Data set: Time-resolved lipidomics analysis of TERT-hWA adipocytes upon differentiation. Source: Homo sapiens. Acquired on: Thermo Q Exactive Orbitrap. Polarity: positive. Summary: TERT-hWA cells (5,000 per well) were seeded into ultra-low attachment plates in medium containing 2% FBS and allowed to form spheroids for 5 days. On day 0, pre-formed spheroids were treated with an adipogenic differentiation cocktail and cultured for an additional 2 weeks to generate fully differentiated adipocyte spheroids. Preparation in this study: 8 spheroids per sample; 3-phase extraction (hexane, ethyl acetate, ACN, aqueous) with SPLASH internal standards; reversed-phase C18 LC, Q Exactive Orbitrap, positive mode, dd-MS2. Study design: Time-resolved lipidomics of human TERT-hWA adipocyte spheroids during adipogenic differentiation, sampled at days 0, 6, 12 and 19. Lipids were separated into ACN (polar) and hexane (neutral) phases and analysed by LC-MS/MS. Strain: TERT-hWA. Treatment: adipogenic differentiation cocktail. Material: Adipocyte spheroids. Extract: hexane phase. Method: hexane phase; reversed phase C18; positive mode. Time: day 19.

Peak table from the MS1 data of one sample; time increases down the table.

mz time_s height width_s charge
400.297 1183 5.2e4 41 -
798.668 1186 1.4e5 46 -
719.855 1186 6.5e4 32 -
446.888 1186 6.0e4 43 -
408.917 1186 6.0e4 40 -
284.910 1189 2.4e5 51 -
284.993 1189 7.2e4 49 -
918.850 1189 6.4e4 11 -
646.459 1189 5.5e4 19 -
823.681 1191 1.6e5 35 1
416.374 1191 9.3e4 297 -
380.280 1191 8.3e4 49 -
582.510 1191 7.9e4 76 -
422.326 1191 7.1e4 35 -
264.928 1191 6.8e4 43 -
465.378 1191 6.0e4 13 -
752.792 1191 5.7e4 30 -
479.393 1191 5.7e4 32 -
504.362 1191 5.6e4 40 -
576.535 1194 2.1e5 43 1
311.929 1194 1.6e5 46 -
441.298 1194 1.6e5 35 -
309.204 1194 1.4e5 38 -
317.115 1194 1.2e5 32 -
917.700 1194 1.1e5 11 -
708.511 1194 1.1e5 40 1
374.063 1194 1.0e5 46 -
372.066 1194 9.8e4 43 -
616.815 1194 8.8e4 43 -
274.881 1194 8.8e4 35 -
626.844 1194 8.8e4 49 -
838.839 1194 8.3e4 40 -
358.250 1194 8.3e4 46 -
378.900 1194 7.6e4 49 -
771.649 1194 7.5e4 32 -
951.818 1194 7.4e4 19 -
366.264 1194 7.2e4 43 -
567.322 1194 7.2e4 24 -
425.215 1194 7.0e4 35 -
331.223 1194 7.0e4 46 -
651.868 1194 6.4e4 43 -
313.162 1194 6.1e4 49 -
481.284 1194 5.9e4 24 -
813.640 1194 5.9e4 13 -
450.358 1194 5.7e4 24 -
538.800 1194 5.3e4 14 -
410.856 1197 2.1e5 43 -
255.059 1197 1.9e5 30 -
342.869 1197 1.7e5 43 -
393.298 1197 1.6e5 30 -
546.831 1197 1.5e5 40 -
490.869 1197 1.5e5 46 -
553.460 1197 1.4e5 32 1
412.853 1197 1.4e5 40 -
480.841 1197 1.2e5 43 -
559.518 1197 1.2e5 32 -
685.437 1197 1.1e5 35 -
344.866 1197 1.0e5 46 -
587.548 1197 1.0e5 38 -
286.907 1197 8.6e4 625 -
348.990 1197 8.2e4 30 -
431.917 1197 7.6e4 51 -
267.158 1197 6.7e4 122 -
406.280 1197 6.6e4 68 -
684.804 1197 6.5e4 43 -
469.329 1197 5.9e4 24 -
468.815 1197 5.8e4 19 -
427.847 1197 5.8e4 22 -
276.878 1197 5.7e4 32 -
470.246 1197 5.7e4 57 -
330.300 1197 4.7e4 24 -
358.201 1199 2.4e5 43 1
429.240 1199 2.3e5 32 1
478.844 1199 1.8e5 46 -
351.099 1199 1.1e5 30 -
548.828 1199 9.8e4 41 -
828.808 1199 9.7e4 40 -
340.929 1199 9.0e4 43 -
573.851 1199 8.5e4 38 -
301.900 1199 7.6e4 27 -
322.186 1199 7.3e4 48 -
694.831 1199 7.0e4 43 -
350.987 1199 6.6e4 27 -
251.128 1199 6.0e4 30 -
332.999 1199 4.8e4 24 -
369.888 1202 1.2e5 40 -
558.858 1202 1.1e5 60 -
299.147 1202 6.9e4 43 -
400.827 1202 6.5e4 24 -
260.194 1202 6.3e4 57 -
338.269 1202 5.4e4 41 -
818.780 1202 5.4e4 32 -
945.732 1205 2.3e5 13 1
354.894 1205 1.9e5 51 -
422.882 1205 1.9e5 49 -
437.875 1205 1.4e5 46 -
952.833 1205 1.2e5 13 -
389.254 1205 7.4e4 32 -
414.183 1205 6.6e4 38 -
384.208 1205 6.4e4 38 -
974.809 1205 5.3e4 38 -
316.212 1205 4.5e4 30 -
944.864 1207 2.4e5 14 1
916.833 1207 1.9e5 14 1
787.679 1207 1.3e5 30 -
770.851 1207 1.3e5 54 -
505.863 1207 1.1e5 32 -
990.871 1207 7.5e4 11 -
272.941 1207 7.0e4 54 -
252.181 1207 6.1e4 43 -
646.459 1207 5.1e4 19 -
274.201 1207 4.7e4 24 -
930.848 1210 2.2e5 19 1
937.700 1210 9.0e4 22 -
750.795 1210 8.3e4 38 -
271.115 1210 6.5e4 41 -
301.162 1210 5.8e4 35 -
257.099 1210 5.2e4 16 -
886.785 1213 2.4e5 19 1
332.331 1213 5.6e4 19 -
308.206 1213 5.4e4 11 -
286.238 1216 1.2e5 604 -
319.284 1216 7.3e4 22 -
1047.656 1218 1.8e5 22 1
853.639 1218 1.8e5 14 -
853.810 1218 1.3e5 11 -
273.139 1218 1.0e5 1324 -
368.425 1218 7.6e4 299 -
300.217 1218 6.8e4 464 -
1125.674 1221 2.1e5 22 1
952.816 1221 2.0e5 22 1
309.227 1221 2.0e5 1064 -
979.668 1221 1.7e5 16 1
393.288 1221 1.5e5 185 -
296.207 1221 1.0e5 798 -
391.271 1221 9.6e4 22 -
362.226 1221 9.4e4 38 -
422.290 1221 8.5e4 205 -
857.827 1224 2.0e5 11 1
395.356 1224 1.5e5 858 -
687.202 1224 9.2e4 785 -
311.257 1224 9.1e4 81 -
363.310 1224 9.0e4 25 -
527.365 1224 6.5e4 16 -
378.212 1224 5.6e4 22 -
541.451 1224 5.4e4 19 -
562.366 1227 1.8e5 796 1
379.252 1227 8.0e4 30 -
388.255 1227 7.8e4 860 -
284.222 1227 6.8e4 22 -
288.180 1229 7.7e4 16 -
485.359 1229 5.1e4 22 -
351.330 1232 9.9e4 931 -
961.804 1232 9.4e4 22 -
628.500 1232 8.9e4 777 -
477.333 1232 8.9e4 790 -
385.776 1232 6.7e4 14 -
1099.660 1235 1.8e5 14 -
953.656 1235 1.7e5 14 1
1021.640 1235 1.6e5 16 1
713.560 1235 1.5e5 14 -
344.228 1235 1.1e5 1131 -
549.414 1235 1.1e5 16 -
384.347 1235 6.7e4 38 -
594.602 1237 7.1e4 38 -
274.164 1237 5.9e4 19 -
328.248 1240 6.7e4 22 -
797.665 1243 1.4e5 19 -
952.831 1243 7.9e4 30 -
362.759 1246 5.5e4 30 -
806.761 1248 2.3e5 16 1
306.243 1248 9.6e4 1000 -
893.759 1248 7.5e4 32 1
615.488 1248 6.5e4 706 -
499.905 1248 6.0e4 40 -
736.542 1248 5.8e4 24 -
368.292 1248 5.8e4 30 -
584.525 1251 1.2e5 81 1
811.716 1251 1.0e5 11 -
406.280 1251 6.9e4 56 -
264.929 1251 6.7e4 371 -
719.855 1251 5.6e4 43 -
883.716 1254 2.3e5 16 1
947.747 1254 8.5e4 13 -
752.791 1254 5.8e4 35 -
303.289 1254 5.3e4 56 -
358.201 1256 2.0e5 56 1
815.710 1256 1.8e5 35 1
490.870 1256 1.7e5 365 -
374.063 1256 9.0e4 294 -
651.867 1256 8.2e4 357 -
780.745 1256 7.4e4 11 -
272.222 1256 5.3e4 19 -
762.820 1256 5.1e4 94 -
828.809 1259 9.2e4 61 -
422.327 1259 8.6e4 29 -
567.322 1259 7.7e4 37 -
815.654 1259 6.5e4 24 -
427.847 1259 6.1e4 27 -
402.825 1259 5.6e4 35 -
